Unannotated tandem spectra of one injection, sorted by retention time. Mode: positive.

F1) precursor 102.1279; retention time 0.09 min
40-100% at m/z 60.0423.
10-40% at m/z 60.0788.

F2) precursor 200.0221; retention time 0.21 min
40-100% at m/z 98.9692 116.9787.
10-40% at m/z 134.9878 158.0020 139.9927 177.0317 195.0040.
0-10% at m/z 71.9480 195.0415 56.9627 176.0119 176.9956 152.9978 158.9870 159.0227 54.9841.

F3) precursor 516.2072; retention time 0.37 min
40-100% at m/z 268.9971 270.0008 516.2064 434.0064 186.9941.
10-40% at m/z 187.9975 433.0032 352.0033 104.9919.
0-10% at m/z 351.0009 502.1897 105.9955.

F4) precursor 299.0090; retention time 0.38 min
40-100% at m/z 135.0022.
10-40% at m/z 299.0097 217.0803 284.9727.
0-10% at m/z 186.9986 202.9682 285.1288 217.0994 130.9378 203.0662 217.0060 258.0882 285.2220 285.0945 180.9777 221.0514.

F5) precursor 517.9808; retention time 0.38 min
40-100% at m/z 268.9952 284.9718 517.9854 344.9847 186.9932 262.9828.
10-40% at m/z 202.9686 271.9673 448.9817 449.2685 449.2385 433.0010 292.9600 449.2838 128.9539 299.0137 449.1949 426.9758 449.2166 435.9839 203.0627.
0-10% at m/z 457.9472.

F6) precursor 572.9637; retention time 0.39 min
40-100% at m/z 517.9814 432.9987 268.9977 518.3743.
10-40% at m/z 344.9810 518.2141 490.9569 186.9917 244.9553 408.9542 518.3098 408.9777 350.9966 572.9671 449.2743 518.3495 292.9586 284.9727 187.0234 367.0734 448.9784.
0-10% at m/z 187.0089.

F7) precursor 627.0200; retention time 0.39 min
40-100% at m/z 344.9829 262.9807 590.9932 508.9883.
10-40% at m/z 426.9875 299.0051 627.0157 463.0112 591.3529.
0-10% at m/z 268.9975 135.0031 545.0004 186.9952 509.0229 591.2975 367.0731 463.0394 390.9728 591.2451 573.2512 299.1204 198.9882.

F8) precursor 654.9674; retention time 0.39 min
40-100% at m/z 344.9854 299.0074 590.9876 262.9757 627.0270 545.0084 268.9946.
10-40% at m/z 490.9567 408.9633 508.9808 573.0163 217.0801 463.0141 627.3510 591.3621 135.0015 244.9512 186.9979 627.3781 351.0045 627.3250 585.0096.

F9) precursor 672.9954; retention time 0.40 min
40-100% at m/z 344.9829 508.9893 672.9948.
10-40% at m/z 590.9935 262.9791 426.9868.
0-10% at m/z 594.8633 627.0214 299.0074 463.0125 572.9758 427.0086 408.9630 268.9955 244.9526 627.2914 412.9701.

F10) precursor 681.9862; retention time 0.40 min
40-100% at m/z 344.9817 508.9888 672.9922 262.9803.
10-40% at m/z 673.2939 268.9963 681.9767 621.9757.
0-10% at m/z 186.9920 426.9842 590.9880 292.9535 627.2695 673.3904 591.0054 545.0065 525.0510 517.9795 515.0038 673.3629 591.3986 509.0293.

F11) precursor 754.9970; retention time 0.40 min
40-100% at m/z 344.9829 754.9993 590.9847 508.9860 672.9920 673.2842.
10-40% at m/z 426.9891 262.9790 268.9980 621.9687.
0-10% at m/z 514.9981 433.0030 682.4025 548.9990 345.0173 517.9789 262.8958 202.9662 186.9887 682.4302 655.3977 615.0679.

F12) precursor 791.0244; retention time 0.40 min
40-100% at m/z 344.9840 508.9841 590.9935 754.9950 627.0054.
10-40% at m/z 672.9933 791.0189 673.2850 755.4202 262.9803 299.0130 755.4803 433.0090 426.9842 754.9229 509.0070 672.9125 755.3282 186.9964 730.9619 673.0070 621.9722.

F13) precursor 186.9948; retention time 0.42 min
40-100% at m/z 104.9920.
10-40% at m/z 74.0975 186.9942.

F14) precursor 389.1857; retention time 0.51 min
40-100% at m/z 389.1872.
10-40% at m/z 105.0696 106.0736 220.9691.
0-10% at m/z 107.0758 123.0743 302.9662 372.3221 268.1256 121.0633 129.0546 372.2315 212.1617 102.1290 372.3091 329.1986 57.0725 103.0553 122.0691 119.0526 302.9862 71.0881.

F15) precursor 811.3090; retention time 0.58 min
40-100% at m/z 425.1341 409.1605.
10-40% at m/z 795.3360 811.3011.

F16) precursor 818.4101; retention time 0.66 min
40-100% at m/z 415.2112 432.2363 516.3315.
10-40% at m/z 387.1797 818.4135 119.0849 404.2050.
0-10% at m/z 281.1395 514.3098 514.3251 135.0792 267.1209.

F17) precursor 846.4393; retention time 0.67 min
40-100% at m/z 415.2110 432.2369.
10-40% at m/z 846.4399 119.0851.
0-10% at m/z 281.1385 818.4102 135.0799.

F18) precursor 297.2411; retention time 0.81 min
40-100% at m/z 148.0240 116.0514.
10-40% at m/z 88.0228 84.0901 297.2384 135.1155 88.0305 237.0275 210.1797 191.1806 150.0238 252.1915 97.0654.
0-10% at m/z 241.0798 72.0960.

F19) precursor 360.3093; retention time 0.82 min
40-100% at m/z 360.3115 337.2350.
10-40% at m/z 163.0749 191.1788.
0-10% at m/z 250.9764 343.1533 135.1163 343.1759 105.0321 297.2420 337.1898 334.2977 232.9678 294.9610 294.9809 153.1283.

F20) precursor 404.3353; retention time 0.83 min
40-100% at m/z 381.2605 404.3365.
10-40% at m/z 387.1790 105.0701 191.1788 121.0645.
0-10% at m/z 297.2503 267.1224 151.0943 147.0634 281.0927 251.0099 387.2220.

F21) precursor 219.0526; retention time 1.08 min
40-100% at m/z 98.9745 159.0331 195.0158 177.0442.
10-40% at m/z 116.9847 177.0066 134.9981 71.9510 175.0651.
0-10% at m/z 195.0553 158.9980 213.0218.

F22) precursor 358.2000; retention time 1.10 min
40-100% at m/z 318.2993 341.0935 292.9829.
10-40% at m/z 256.2632 358.1996 274.9746 313.1461 256.9651.
0-10% at m/z 205.0864 149.0213 335.0335 300.2878 274.2790 152.0592 307.0045 88.1114 153.0704 91.0558 341.3624.

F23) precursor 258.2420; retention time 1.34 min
40-100% at m/z 258.2416 230.2475.
10-40% at m/z 240.2300.
0-10% at m/z 212.2362 241.2144 98.9743 57.0713 72.0461 241.1785 223.1686 241.1414 174.1288 175.0274 241.0045 88.1133.

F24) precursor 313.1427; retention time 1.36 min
40-100% at m/z 149.0225 91.0547.
10-40% at m/z 258.2421 205.0862 313.1406 184.1024 230.2460.
0-10% at m/z 240.2349 183.0998 307.9636 296.1917 59.0622 258.2688 239.0713 121.0270 295.1550 295.2545 121.0655 171.1101 253.0334 250.2170 226.9863.

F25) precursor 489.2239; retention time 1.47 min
40-100% at m/z 489.2244.
10-40% at m/z 105.0705 369.1606 472.3354.
0-10% at m/z 487.6693 363.0504 358.9235 119.0478 429.2496 369.0626 356.9222 278.9079 272.9927.

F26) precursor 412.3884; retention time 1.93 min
40-100% at m/z 412.3868 59.0622 395.2627.
10-40% at m/z 175.1319 87.0449.
0-10% at m/z 367.2689 352.3203 233.1741 324.3246 203.1260 336.3280 354.3352 242.2101 117.0914 228.1951 395.2063 395.3887 377.2258 88.1133.

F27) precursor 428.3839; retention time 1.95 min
40-100% at m/z 428.3816 59.0624.
10-40% at m/z 411.3051 383.3288.
0-10% at m/z 271.1584 368.2531 165.0915 231.1665 375.3182 365.2723 102.1299.

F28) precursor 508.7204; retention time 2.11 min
40-100% at m/z 184.0735.
10-40% at m/z 223.0621 297.0797 299.0623 464.1281 230.2474 323.1032 300.0639.
0-10% at m/z 88.1224 104.1077 492.3413.

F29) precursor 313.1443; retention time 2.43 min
40-100% at m/z 149.0226 91.0539.
10-40% at m/z 313.1443 205.0837.
0-10% at m/z 121.0281 65.0383 296.1714 295.2263 253.1308 88.1138 307.9623 271.2263 240.2361.

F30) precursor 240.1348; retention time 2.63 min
40-100% at m/z 240.1333 127.0861.
10-40% at m/z 85.0403.
0-10% at m/z 198.0893 198.1208 223.1169 198.9883 195.1206 149.0229 164.0779 170.0916 180.9771 176.0226 198.1611 84.0833 153.0665 155.1165 223.1525 175.9848 59.0493 114.0252 129.0368.

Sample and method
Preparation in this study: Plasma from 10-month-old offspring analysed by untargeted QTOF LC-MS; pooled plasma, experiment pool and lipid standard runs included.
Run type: standard
Material: lipid standards
Study: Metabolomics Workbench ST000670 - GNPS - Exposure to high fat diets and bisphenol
